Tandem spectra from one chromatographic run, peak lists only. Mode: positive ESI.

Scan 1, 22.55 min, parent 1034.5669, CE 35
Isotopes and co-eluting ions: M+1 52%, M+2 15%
peak_list <- data.frame(productMz = c(1016.488, 416.497, 902.562, 578.474, 398.366, 872.561, 560.480, 1017.518),
  rel_int = c(999, 87, 73, 52, 43, 33, 22, 21))

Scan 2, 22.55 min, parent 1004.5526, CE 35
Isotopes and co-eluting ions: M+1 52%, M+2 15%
peak_list <- data.frame(productMz = c(986.495, 416.392, 872.558, 987.464, 842.608, 578.427, 398.441, 560.532),
  rel_int = c(999, 85, 73, 55, 39, 38, 34, 22))

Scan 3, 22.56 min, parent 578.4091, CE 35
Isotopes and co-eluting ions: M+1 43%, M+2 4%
peak_list <- data.frame(productMz = c(560.429, 255.299, 561.494, 273.214),
  rel_int = c(999, 145, 36, 23))

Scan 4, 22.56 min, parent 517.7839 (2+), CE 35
peak_list <- data.frame(productMz = c(499.087, 163.127),
  rel_int = c(999, 27))

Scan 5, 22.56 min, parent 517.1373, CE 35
peak_list <- data.frame(productMz = c(499.055, 163.029),
  rel_int = c(999, 24))

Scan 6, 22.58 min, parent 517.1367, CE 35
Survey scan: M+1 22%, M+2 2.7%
peak_list <- data.frame(productMz = c(499.089, 163.086, 337.212),
  rel_int = c(999, 25, 21))

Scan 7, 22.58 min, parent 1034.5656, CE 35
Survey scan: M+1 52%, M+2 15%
peak_list <- data.frame(productMz = c(1016.538, 416.430, 902.592, 578.529, 398.409, 1017.471, 872.538, 560.560),
  rel_int = c(999, 87, 71, 54, 53, 29, 27, 21))

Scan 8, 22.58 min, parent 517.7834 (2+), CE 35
peak_list <- data.frame(productMz = c(499.056, 163.025, 337.086),
  rel_int = c(999, 27, 21))

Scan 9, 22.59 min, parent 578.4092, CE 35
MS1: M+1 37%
peak_list <- data.frame(productMz = c(560.409, 255.278, 561.499, 273.220),
  rel_int = c(999, 143, 45, 23))

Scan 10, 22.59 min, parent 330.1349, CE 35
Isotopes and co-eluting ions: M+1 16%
peak_list <- data.frame(productMz = c(312.116, 316.167),
  rel_int = c(999, 31))

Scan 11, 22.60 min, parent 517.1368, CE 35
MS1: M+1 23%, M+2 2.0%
peak_list <- data.frame(productMz = c(499.071, 163.100, 337.136),
  rel_int = c(999, 27, 22))

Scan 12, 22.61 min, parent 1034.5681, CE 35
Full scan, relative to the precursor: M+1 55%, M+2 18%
peak_list <- data.frame(productMz = c(1016.520, 902.469, 416.465, 578.419, 1017.534, 872.472),
  rel_int = c(999, 79, 74, 67, 32, 26))

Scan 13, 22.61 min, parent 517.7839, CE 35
peak_list <- data.frame(productMz = c(499.077, 163.146),
  rel_int = c(999, 24))

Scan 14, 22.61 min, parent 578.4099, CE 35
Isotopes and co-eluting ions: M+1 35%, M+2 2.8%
peak_list <- data.frame(productMz = c(560.461, 255.143, 561.476, 273.273),
  rel_int = c(999, 151, 40, 21))

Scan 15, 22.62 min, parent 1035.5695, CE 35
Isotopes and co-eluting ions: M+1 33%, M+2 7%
peak_list <- data.frame(productMz = c(1017.514, 903.545, 417.442, 416.345, 579.486, 873.489, 399.378, 1018.485, 398.285),
  rel_int = c(999, 69, 58, 48, 38, 31, 26, 22, 21))

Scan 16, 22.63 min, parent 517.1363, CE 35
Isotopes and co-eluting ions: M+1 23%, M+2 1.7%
peak_list <- data.frame(productMz = c(499.039, 456.365, 163.091, 337.107),
  rel_int = c(999, 30, 25, 22))

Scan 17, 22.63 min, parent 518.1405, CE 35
peak_list <- data.frame(productMz = c(500.079, 457.375, 499.100, 458.385, 456.459, 443.283, 163.052, 325.069),
  rel_int = c(999, 360, 234, 106, 37, 27, 24, 23))

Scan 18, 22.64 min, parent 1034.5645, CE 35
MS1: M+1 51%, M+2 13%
peak_list <- data.frame(productMz = c(1016.534, 416.373, 902.567, 578.374, 398.426, 872.411, 1017.428, 560.498),
  rel_int = c(999, 64, 56, 52, 42, 28, 23, 21))

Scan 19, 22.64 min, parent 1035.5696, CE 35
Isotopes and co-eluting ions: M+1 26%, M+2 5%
peak_list <- data.frame(productMz = c(1017.528, 1016.821, 903.583, 416.393, 579.456, 398.375, 873.540, 578.432),
  rel_int = c(999, 85, 61, 40, 35, 27, 27, 22))

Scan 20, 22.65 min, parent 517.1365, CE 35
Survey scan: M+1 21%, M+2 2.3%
peak_list <- data.frame(productMz = c(499.081, 456.333, 163.048, 457.404, 337.098),
  rel_int = c(999, 49, 28, 24, 20))

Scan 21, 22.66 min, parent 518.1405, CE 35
peak_list <- data.frame(productMz = c(500.106, 457.406, 499.109, 458.407, 443.209),
  rel_int = c(999, 331, 199, 132, 23))

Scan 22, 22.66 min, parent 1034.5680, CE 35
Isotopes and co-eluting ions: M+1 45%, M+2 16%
peak_list <- data.frame(productMz = c(1016.518, 902.452, 578.401, 398.401, 872.426, 1017.462, 560.457),
  rel_int = c(999, 65, 57, 42, 24, 23, 22))

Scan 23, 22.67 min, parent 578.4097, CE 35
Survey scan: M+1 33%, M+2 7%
peak_list <- data.frame(productMz = c(560.434, 255.191, 561.404),
  rel_int = c(999, 137, 61))

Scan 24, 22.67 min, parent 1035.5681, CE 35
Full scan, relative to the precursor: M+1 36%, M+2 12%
peak_list <- data.frame(productMz = c(1017.472, 903.451, 416.408, 579.544, 399.397),
  rel_int = c(999, 64, 56, 38, 24))

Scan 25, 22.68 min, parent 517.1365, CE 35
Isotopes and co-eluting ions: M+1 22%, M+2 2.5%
peak_list <- data.frame(productMz = c(499.089, 456.360, 457.437, 163.053, 337.073),
  rel_int = c(999, 57, 27, 21, 21))

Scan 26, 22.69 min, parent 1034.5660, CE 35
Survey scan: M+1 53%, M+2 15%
peak_list <- data.frame(productMz = c(1016.487, 416.410, 902.500, 578.394, 398.426, 1017.514, 872.393, 560.548),
  rel_int = c(999, 73, 59, 59, 48, 27, 25, 24))

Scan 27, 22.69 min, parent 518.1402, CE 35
peak_list <- data.frame(productMz = c(500.161, 458.353, 457.304, 499.541, 443.180, 456.490, 444.250, 429.313, 337.280, 355.382, 356.404, 428.367, 163.181, 344.161),
  rel_int = c(999, 655, 627, 210, 74, 59, 55, 53, 38, 30, 24, 23, 22, 20))

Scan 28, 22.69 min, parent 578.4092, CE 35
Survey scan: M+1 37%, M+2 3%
peak_list <- data.frame(productMz = c(560.413, 255.228, 561.463),
  rel_int = c(999, 125, 37))

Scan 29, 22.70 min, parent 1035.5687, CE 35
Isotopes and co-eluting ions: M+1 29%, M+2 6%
peak_list <- data.frame(productMz = c(1017.444, 903.545, 579.510, 416.438, 417.495, 399.492, 578.396, 398.373, 873.324),
  rel_int = c(999, 59, 38, 37, 33, 29, 24, 24, 23))

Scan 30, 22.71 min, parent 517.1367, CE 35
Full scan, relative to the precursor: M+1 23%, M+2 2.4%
peak_list <- data.frame(productMz = c(499.094, 456.354, 457.391, 337.151, 163.054),
  rel_int = c(999, 45, 25, 23, 22))

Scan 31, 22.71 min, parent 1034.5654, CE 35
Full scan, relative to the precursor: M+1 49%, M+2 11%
peak_list <- data.frame(productMz = c(1016.479, 416.458, 902.540, 578.395, 398.399, 1017.611, 872.572, 560.496),
  rel_int = c(999, 87, 53, 52, 46, 32, 26, 21))

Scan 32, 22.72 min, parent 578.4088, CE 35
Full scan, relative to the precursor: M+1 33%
peak_list <- data.frame(productMz = c(560.372, 255.203, 561.349),
  rel_int = c(999, 138, 59))

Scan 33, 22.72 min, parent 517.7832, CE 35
peak_list <- data.frame(productMz = c(499.076, 163.055, 457.392),
  rel_int = c(999, 28, 22))

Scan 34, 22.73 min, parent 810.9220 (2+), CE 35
peak_list <- data.frame(productMz = c(736.306, 736.971, 679.843, 680.478, 788.103, 1164.473, 666.016, 722.615, 1221.511, 1165.535, 1065.478, 727.688, 793.149, 1066.484, 994.453, 1222.557, 308.217, 793.831, 801.656, 1166.545, 666.989, 995.549, 723.403, 789.046, 456.259, 728.459, 681.483, 538.372),
  rel_int = c(999, 849, 519, 497, 336, 258, 241, 236, 150, 150, 137, 103, 97, 76, 72, 69, 66, 46, 43, 41, 40, 36, 36, 34, 34, 32, 31, 28))

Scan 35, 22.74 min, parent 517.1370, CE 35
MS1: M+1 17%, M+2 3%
peak_list <- data.frame(productMz = c(499.082, 456.314, 163.066, 337.195),
  rel_int = c(999, 60, 31, 24))

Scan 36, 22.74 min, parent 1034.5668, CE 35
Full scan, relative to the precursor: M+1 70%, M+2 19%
peak_list <- data.frame(productMz = c(1016.541, 416.362, 902.594, 578.389, 398.368, 872.512, 560.557),
  rel_int = c(999, 79, 64, 49, 38, 24, 20))

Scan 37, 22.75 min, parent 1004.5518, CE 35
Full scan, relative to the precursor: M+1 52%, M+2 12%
peak_list <- data.frame(productMz = c(986.477, 872.475, 416.462, 987.551, 548.485, 842.386, 398.404, 854.426),
  rel_int = c(999, 109, 100, 47, 46, 33, 32, 21))

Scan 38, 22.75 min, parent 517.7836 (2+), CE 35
peak_list <- data.frame(productMz = c(499.073, 162.979, 457.376, 337.190),
  rel_int = c(999, 26, 23, 22))

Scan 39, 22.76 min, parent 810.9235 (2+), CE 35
peak_list <- data.frame(productMz = c(736.559, 680.046, 788.072, 666.012, 1164.566, 722.673, 793.449, 1165.517, 737.456, 1065.444, 1221.499, 680.889, 1222.521, 728.111, 1066.542, 994.400, 308.182, 788.969, 1166.523),
  rel_int = c(999, 494, 189, 175, 172, 114, 114, 103, 93, 88, 66, 55, 50, 45, 43, 43, 31, 30, 22))

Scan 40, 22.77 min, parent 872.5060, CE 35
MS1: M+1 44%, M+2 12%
peak_list <- data.frame(productMz = c(854.501, 855.461),
  rel_int = c(999, 56))

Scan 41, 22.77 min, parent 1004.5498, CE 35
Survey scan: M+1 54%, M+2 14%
peak_list <- data.frame(productMz = c(986.485, 872.499, 416.480, 987.566, 398.470, 548.446, 842.448, 854.494),
  rel_int = c(999, 131, 114, 65, 50, 41, 30, 26))

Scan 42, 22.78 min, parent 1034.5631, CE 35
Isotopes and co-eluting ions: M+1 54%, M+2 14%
peak_list <- data.frame(productMz = c(1016.504, 416.424, 902.491, 578.403, 398.359, 872.400, 1017.495),
  rel_int = c(999, 64, 60, 48, 27, 26, 24))

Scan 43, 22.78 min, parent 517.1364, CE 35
peak_list <- data.frame(productMz = c(499.116, 456.353, 457.520, 163.139),
  rel_int = c(999, 73, 36, 34))

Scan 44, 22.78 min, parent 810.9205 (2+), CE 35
peak_list <- data.frame(productMz = c(736.567, 680.096, 1164.575, 788.087, 722.654, 737.485, 665.818, 793.249, 1165.547, 666.533, 1065.482, 727.675, 1221.446, 1066.523, 1222.531, 994.514, 794.026, 801.619, 723.379, 788.912),
  rel_int = c(999, 548, 204, 185, 148, 126, 113, 92, 86, 82, 82, 61, 57, 45, 43, 36, 35, 30, 26, 24))

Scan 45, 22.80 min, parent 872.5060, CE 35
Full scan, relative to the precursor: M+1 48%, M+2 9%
peak_list <- data.frame(productMz = c(854.505, 855.502, 416.406),
  rel_int = c(999, 67, 24))

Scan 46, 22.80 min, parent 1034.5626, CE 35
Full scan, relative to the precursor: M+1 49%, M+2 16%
peak_list <- data.frame(productMz = c(1016.489, 416.418, 902.555, 578.384, 398.482, 872.475, 1017.567),
  rel_int = c(999, 80, 66, 52, 46, 25, 23))

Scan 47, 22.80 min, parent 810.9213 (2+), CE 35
peak_list <- data.frame(productMz = c(736.360, 680.022, 737.014, 788.141, 1164.539, 666.022, 722.607, 1165.541, 793.102, 1065.498, 1221.559, 727.879, 1222.564, 1066.516, 680.941, 994.433, 801.516, 995.506, 794.103, 308.196, 456.279, 723.472, 671.565, 538.264, 691.142, 555.292, 779.138, 1166.501),
  rel_int = c(999, 751, 741, 302, 288, 174, 163, 160, 153, 123, 114, 96, 91, 75, 74, 64, 49, 43, 38, 36, 34, 34, 34, 25, 25, 24, 23, 22))

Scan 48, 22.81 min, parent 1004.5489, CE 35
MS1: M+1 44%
peak_list <- data.frame(productMz = c(986.480, 872.482, 416.449, 548.418, 398.447, 987.446, 842.518, 854.468),
  rel_int = c(999, 109, 92, 54, 38, 36, 26, 22))

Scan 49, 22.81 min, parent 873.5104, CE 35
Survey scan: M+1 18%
peak_list <- data.frame(productMz = c(855.440, 856.478),
  rel_int = c(999, 37))

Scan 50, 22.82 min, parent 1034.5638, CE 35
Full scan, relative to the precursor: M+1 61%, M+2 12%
peak_list <- data.frame(productMz = c(1016.479, 416.470, 578.462, 902.491, 398.269, 1017.522, 872.454),
  rel_int = c(999, 68, 61, 59, 38, 37, 32))

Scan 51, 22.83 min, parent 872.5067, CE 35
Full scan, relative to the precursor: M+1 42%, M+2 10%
peak_list <- data.frame(productMz = c(854.454, 855.458, 398.421),
  rel_int = c(999, 52, 21))

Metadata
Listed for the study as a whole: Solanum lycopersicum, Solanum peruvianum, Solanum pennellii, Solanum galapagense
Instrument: LTQ-FT (Thermo Fisher Scientific)
Sample: cultivar: LA0716; tissue: fruit; organism: Solanum pennellii
Title: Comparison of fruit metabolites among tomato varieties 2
